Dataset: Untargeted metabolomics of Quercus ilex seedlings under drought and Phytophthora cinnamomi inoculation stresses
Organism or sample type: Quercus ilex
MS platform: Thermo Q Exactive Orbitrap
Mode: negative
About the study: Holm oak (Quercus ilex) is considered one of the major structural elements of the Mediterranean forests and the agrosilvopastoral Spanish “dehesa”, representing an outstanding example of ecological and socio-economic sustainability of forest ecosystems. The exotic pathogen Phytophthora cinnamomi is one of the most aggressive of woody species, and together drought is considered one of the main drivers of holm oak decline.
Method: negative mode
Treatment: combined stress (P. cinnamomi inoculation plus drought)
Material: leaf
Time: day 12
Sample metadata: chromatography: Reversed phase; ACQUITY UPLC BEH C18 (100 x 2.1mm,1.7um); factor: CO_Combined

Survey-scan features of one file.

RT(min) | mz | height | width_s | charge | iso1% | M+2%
7.06 | 551.2499 | 7.9e5 | 3 | 1 | 34 | -
7.06 | 433.2077 | 1.5e6 | 3 | 1 | 22 | -
7.06 | 280.8981 | 1.0e6 | 27 | - | - | -
7.07 | 183.1025 | 1.2e6 | 3 | - | - | -
7.07 | 519.2079 | 6.8e6 | 5 | 1 | 26 | -
7.07 | 505.1928 | 5.5e6 | 3 | 1 | 26 | -
7.07 | 653.1509 | 5.2e6 | 3 | 1 | 35 | 10
7.07 | 637.2476 | 3.2e6 | 3 | 1 | 30 | 8
7.07 | 767.1438 | 1.1e6 | 3 | 1 | 32 | -
7.08 | 587.1953 | 1.6e6 | 4 | 1 | 29 | -
7.08 | 667.2371 | 1.1e6 | 3 | 1 | 37 | -
7.08 | 487.2183 | 9.2e5 | 4 | - | - | -
7.08 | 705.2351 | 8.1e5 | 3 | 1 | 29 | -
7.08 | 503.2111 | 7.7e5 | 3 | 1 | 22 | -
7.09 | 531.1139 | 3.0e6 | 3 | 1 | 29 | 7
7.09 | 435.2237 | 1.8e6 | 3 | 1 | 22 | -
7.09 | 607.2031 | 1.2e6 | 3 | 1 | 34 | -
7.09 | 475.2183 | 1.2e6 | 6 | 1 | 23 | -
7.09 | 617.2601 | 1.0e6 | 3 | 1 | 36 | -
7.10 | 365.1002 | 7.5e5 | 3 | - | - | -
7.10 | 130.9440 | 7.3e6 | 4 | - | - | -
7.10 | 481.1712 | 2.1e6 | 3 | 1 | 23 | -
7.10 | 223.1338 | 1.8e6 | 3 | 1 | 14 | -
7.10 | 185.1182 | 7.8e5 | 3 | - | - | -
7.11 | 737.1332 | 2.4e6 | 3 | 1 | 38 | 9
7.11 | 475.1244 | 9.8e5 | 3 | 1 | 32 | -
7.11 | 289.1057 | 9.2e5 | 3 | - | - | -
7.11 | 335.1110 | 9.2e5 | 3 | 1 | 25 | -
7.11 | 445.2442 | 7.2e6 | 3 | 1 | 23 | 4
7.11 | 513.2314 | 2.1e6 | 3 | 1 | 27 | -
7.11 | 559.2184 | 1.6e6 | 3 | 1 | 39 | -
7.12 | 435.1294 | 8.4e5 | 3 | 1 | 22 | -
7.12 | 113.9887 | 8.4e6 | 7 | - | - | -
7.12 | 583.1665 | 4.5e6 | 3 | 1 | 33 | 7
7.12 | 387.0696 | 3.9e6 | 3 | 1 | 21 | -
7.12 | 497.1661 | 1.7e6 | 3 | 1 | 27 | -
7.12 | 651.1548 | 9.0e5 | 3 | 1 | 29 | -
7.13 | 78.9590 | 2.3e6 | 8 | - | - | -
7.13 | 531.2232 | 1.5e6 | 3 | 1 | 31 | -
7.13 | 435.0930 | 1.2e6 | 3 | 1 | 23 | -
7.13 | 545.1850 | 9.2e5 | 3 | 1 | 25 | -
7.13 | 567.2079 | 8.5e5 | 5 | 1 | 28 | -
7.13 | 341.0639 | 7.6e5 | 3 | - | - | -
7.14 | 477.1977 | 4.3e6 | 3 | 1 | 23 | 4
7.14 | 593.1298 | 4.4e6 | 3 | 1 | 34 | -
7.14 | 597.2551 | 1.2e6 | 3 | - | - | -
7.14 | 243.1600 | 9.1e5 | 4 | 1 | 16 | -
7.14 | 493.2296 | 8.3e5 | 3 | 1 | 24 | -
7.15 | 405.1764 | 1.4e6 | 3 | 1 | 22 | -
7.15 | 655.2816 | 9.0e5 | 3 | 1 | 32 | -
7.16 | 567.1353 | 1.0e6 | 3 | 1 | 33 | -
7.16 | 429.1763 | 2.1e6 | 9 | 1 | 22 | -
7.16 | 463.2550 | 2.0e6 | 3 | 1 | 28 | -
7.16 | 455.2132 | 1.3e6 | 3 | 1 | 27 | -
7.16 | 581.1869 | 9.7e5 | 3 | 1 | 31 | -
7.17 | 130.9440 | 7.9e6 | 4 | - | - | -
7.17 | 659.2707 | 4.7e6 | 3 | 1 | 39 | 10
7.17 | 421.2805 | 2.3e6 | 8 | 1 | 23 | -
7.17 | 567.3382 | 2.3e6 | 3 | 1 | 32 | -
7.17 | 195.0660 | 1.5e6 | 3 | - | - | -
7.17 | 573.2185 | 4.0e6 | 3 | 1 | 29 | -
7.17 | 611.1953 | 4.0e6 | 3 | 1 | 29 | 5
7.17 | 809.3024 | 1.6e6 | 3 | 1 | 41 | 14
7.18 | 236.0961 | 1.3e6 | 3 | - | - | -
7.18 | 411.1659 | 8.7e5 | 3 | 1 | 25 | -
7.18 | 537.1974 | 7.8e5 | 3 | 1 | 26 | -
7.19 | 501.2340 | 8.7e5 | 3 | - | - | -
7.19 | 419.2286 | 3.4e6 | 3 | 1 | 26 | -
7.19 | 487.2161 | 1.5e6 | 3 | 1 | 19 | -
7.19 | 711.3957 | 1.4e6 | 3 | 1 | 41 | 15
7.20 | 507.2079 | 8.6e6 | 3 | 1 | 24 | 4
7.20 | 575.1952 | 2.8e6 | 3 | 1 | 25 | -
7.20 | 463.1246 | 1.7e6 | 3 | 1 | 24 | -
7.20 | 627.2654 | 1.3e6 | 3 | - | - | -
7.20 | 201.1131 | 1.7e6 | 3 | 1 | 14 | -
7.21 | 559.2002 | 2.5e6 | 3 | 1 | 27 | -
7.21 | 589.2499 | 2.4e6 | 3 | 1 | 32 | -
7.21 | 615.2443 | 1.4e6 | 3 | 1 | 41 | -
7.21 | 445.2072 | 8.4e5 | 3 | 1 | 30 | -
7.21 | 496.2090 | 7.5e5 | 5 | - | - | -
7.22 | 477.2340 | 1.5e6 | 3 | 1 | 32 | -
7.22 | 535.2024 | 1.4e6 | 3 | 1 | 26 | -
7.22 | 113.9887 | 7.7e6 | 1 | - | - | -
7.22 | 130.9440 | 7.6e6 | 2 | - | - | -
7.22 | 78.9590 | 2.2e6 | 4 | - | - | -
7.22 | 269.1393 | 8.1e5 | 4 | - | - | -
7.23 | 503.2135 | 9.5e5 | 3 | 1 | 23 | -
7.23 | 373.1501 | 2.9e6 | 3 | 1 | 19 | -
7.23 | 441.1377 | 1.2e6 | 3 | 1 | 21 | -
7.23 | 197.9631 | 9.9e5 | 36 | - | - | -
7.24 | 601.2286 | 8.4e5 | 4 | 1 | 32 | -
7.24 | 525.2338 | 3.6e6 | 3 | 1 | 29 | 6
7.24 | 195.0661 | 2.4e6 | 3 | 1 | 12 | -
7.24 | 545.2233 | 2.2e6 | 3 | 1 | 26 | -
7.24 | 531.1138 | 1.2e6 | 6 | 1 | 28 | -
7.24 | 216.9283 | 1.1e6 | 36 | - | - | -
7.24 | 309.0590 | 7.5e5 | 3 | - | - | -
7.25 | 611.2706 | 1.8e6 | 3 | 1 | 36 | 11
7.25 | 629.1849 | 8.7e5 | 3 | 1 | 42 | -
7.25 | 441.1915 | 9.2e5 | 5 | 1 | 32 | -
7.26 | 549.2341 | 1.8e6 | 3 | 1 | 28 | -
7.26 | 595.2393 | 1.2e6 | 3 | 1 | 34 | -
7.26 | 511.2180 | 1.1e6 | 5 | 1 | 29 | -
7.27 | 423.0720 | 3.9e6 | 3 | 1 | 23 | 4
7.27 | 565.1589 | 8.5e5 | 3 | 1 | 39 | -
7.28 | 613.1880 | 9.5e5 | 3 | 1 | 27 | -
7.28 | 545.2003 | 4.3e6 | 3 | 1 | 20 | 5
7.28 | 567.3383 | 3.0e6 | 3 | 1 | 32 | -
7.28 | 483.2004 | 2.2e6 | 3 | 1 | 23 | 30
7.28 | 635.3257 | 1.7e6 | 3 | 1 | 33 | -
7.28 | 579.1746 | 1.6e6 | 3 | 1 | 34 | -
7.28 | 629.2062 | 1.5e6 | 3 | 1 | 20 | -
7.28 | 499.1820 | 1.2e6 | 3 | 1 | 27 | 62
7.29 | 593.1298 | 3.6e6 | 3 | 1 | 33 | -
7.29 | 599.2338 | 9.2e5 | 3 | 1 | 32 | -
7.30 | 113.9887 | 8.4e6 | 8 | - | - | -
7.30 | 491.2838 | 4.2e6 | 3 | 1 | 29 | 7
7.30 | 78.9590 | 2.2e6 | 3 | - | - | -
7.30 | 685.2918 | 1.1e6 | 3 | 1 | 34 | 12
7.30 | 423.2963 | 5.0e6 | 3 | 1 | 23 | 5
7.30 | 112.9819 | 2.7e6 | 12 | - | - | -
7.31 | 445.2441 | 3.5e6 | 3 | 1 | 28 | -
7.31 | 415.1972 | 8.3e5 | 4 | 1 | 27 | -
7.31 | 513.2313 | 9.0e5 | 5 | 1 | 29 | -
7.32 | 477.1976 | 8.2e5 | 3 | - | - | -
7.32 | 651.1353 | 3.6e6 | 3 | 1 | 39 | 9
7.32 | 577.2864 | 3.1e6 | 3 | 1 | 33 | 7
7.33 | 130.9440 | 9.2e6 | 7 | - | - | -
7.33 | 257.0819 | 7.9e6 | 3 | 1 | 18 | -
7.33 | 371.0745 | 7.8e6 | 3 | 1 | 19 | 3
7.33 | 625.2863 | 5.3e6 | 3 | 1 | 33 | 9
7.33 | 623.1402 | 8.2e5 | 3 | - | - | -
7.33 | 373.1501 | 7.8e5 | 5 | 1 | 25 | -
7.34 | 663.2633 | 3.7e6 | 3 | 1 | 35 | 11
7.35 | 693.2494 | 1.0e6 | 3 | 1 | 29 | -
7.35 | 497.1796 | 2.7e6 | 3 | - | - | -
7.35 | 112.9818 | 2.6e6 | 5 | - | - | -
7.35 | 461.2023 | 1.2e6 | 3 | - | - | -
7.35 | 731.2509 | 9.5e5 | 3 | 1 | 33 | -
7.36 | 559.1795 | 5.3e6 | 3 | 1 | 23 | 5
7.36 | 593.1541 | 2.0e6 | 3 | 1 | 32 | 9
7.36 | 505.2081 | 9.5e5 | 3 | 1 | 31 | -
7.36 | 579.1364 | 8.1e5 | 3 | 1 | 34 | -
7.36 | 643.1831 | 1.8e6 | 3 | 1 | 27 | 9
7.37 | 130.9440 | 8.3e6 | 2 | - | - | -
7.37 | 405.2856 | 2.0e6 | 3 | - | - | -
7.37 | 144.9233 | 1.8e6 | 35 | - | - | -
7.37 | 243.1600 | 1.4e6 | 5 | 1 | 16 | -
7.37 | 627.1668 | 1.1e6 | 3 | 1 | 30 | -
7.38 | 407.3014 | 1.3e6 | 3 | 1 | 24 | -
7.38 | 499.1796 | 1.2e6 | 3 | 1 | 34 | -
7.38 | 463.2550 | 8.1e5 | 4 | 1 | 34 | -
7.38 | 78.9590 | 2.4e6 | 8 | - | - | -
7.38 | 101.9337 | 2.1e6 | 30 | - | - | -
7.38 | 212.9107 | 1.8e6 | 30 | - | - | -
7.39 | 266.9188 | 1.2e6 | 22 | 1 | 14 | -
7.39 | 180.9729 | 6.0e6 | 35 | - | - | -
7.39 | 597.2919 | 1.4e6 | 3 | 1 | 37 | -
7.40 | 551.2130 | 1.2e6 | 7 | - | - | -
7.40 | 469.2289 | 1.2e6 | 3 | 1 | 19 | -
7.40 | 491.2134 | 7.9e6 | 5 | 1 | 25 | -
7.40 | 559.2016 | 1.9e6 | 7 | - | - | -
7.40 | 489.2342 | 9.8e5 | 4 | 1 | 26 | -
7.40 | 461.2393 | 8.2e5 | 4 | 1 | 25 | -
7.40 | 223.0975 | 7.6e5 | 3 | - | - | -
7.41 | 115.9205 | 3.0e6 | 25 | - | - | -
7.41 | 567.2431 | 8.3e5 | 3 | 1 | 30 | -
7.41 | 333.1375 | 1.5e6 | 3 | 1 | 19 | -
7.41 | 505.2292 | 1.3e6 | 3 | 1 | 29 | -
7.41 | 499.2551 | 9.3e5 | 3 | 1 | 26 | -
7.42 | 567.3383 | 2.9e6 | 4 | 1 | 31 | -
7.42 | 114.9339 | 1.1e6 | 39 | - | - | -
7.42 | 635.1406 | 9.2e5 | 3 | - | - | -
7.42 | 635.3257 | 1.6e6 | 4 | 1 | 33 | -
7.43 | 535.2756 | 8.9e5 | 5 | 1 | 36 | -
7.43 | 161.0454 | 2.5e6 | 404 | - | - | -
7.44 | 301.0724 | 1.0e6 | 3 | - | - | -
7.44 | 441.2526 | 9.6e5 | 3 | 1 | 25 | -
7.44 | 681.3154 | 9.3e5 | 2 | 1 | 44 | -
7.44 | 293.0877 | 8.8e5 | 3 | - | - | -
7.44 | 623.1858 | 7.9e5 | 3 | 1 | 33 | -
7.44 | 579.1747 | 8.5e6 | 3 | 1 | 32 | 9
7.44 | 510.2183 | 2.1e6 | 3 | 1 | 29 | -
7.44 | 497.1798 | 1.7e6 | 3 | 1 | 27 | -
7.44 | 593.1534 | 1.5e6 | 3 | 1 | 37 | 22
7.44 | 549.2339 | 9.0e5 | 3 | 1 | 29 | -
7.45 | 483.2002 | 7.0e6 | 3 | 1 | 25 | 30
7.45 | 629.2037 | 3.4e6 | 3 | 1 | 30 | 11
7.45 | 565.1588 | 2.7e6 | 3 | 1 | 33 | -
7.45 | 461.2030 | 2.3e6 | 3 | 1 | 18 | -
7.45 | 489.2684 | 1.1e6 | 3 | 1 | 34 | -
7.45 | 421.2804 | 9.4e5 | 3 | 1 | 22 | -
7.45 | 159.1025 | 7.6e5 | 3 | - | - | -
7.45 | 405.2856 | 3.0e6 | 4 | 1 | 23 | -
7.45 | 613.1875 | 2.4e6 | 3 | - | - | -
7.45 | 717.3697 | 8.4e5 | 2 | 1 | 41 | -
7.46 | 569.3540 | 6.4e6 | 7 | 1 | 32 | -
7.46 | 637.3414 | 2.8e6 | 6 | 1 | 30 | -
7.46 | 89.0243 | 1.7e6 | 40 | - | - | -
7.46 | 113.9887 | 8.3e6 | 3 | - | - | -
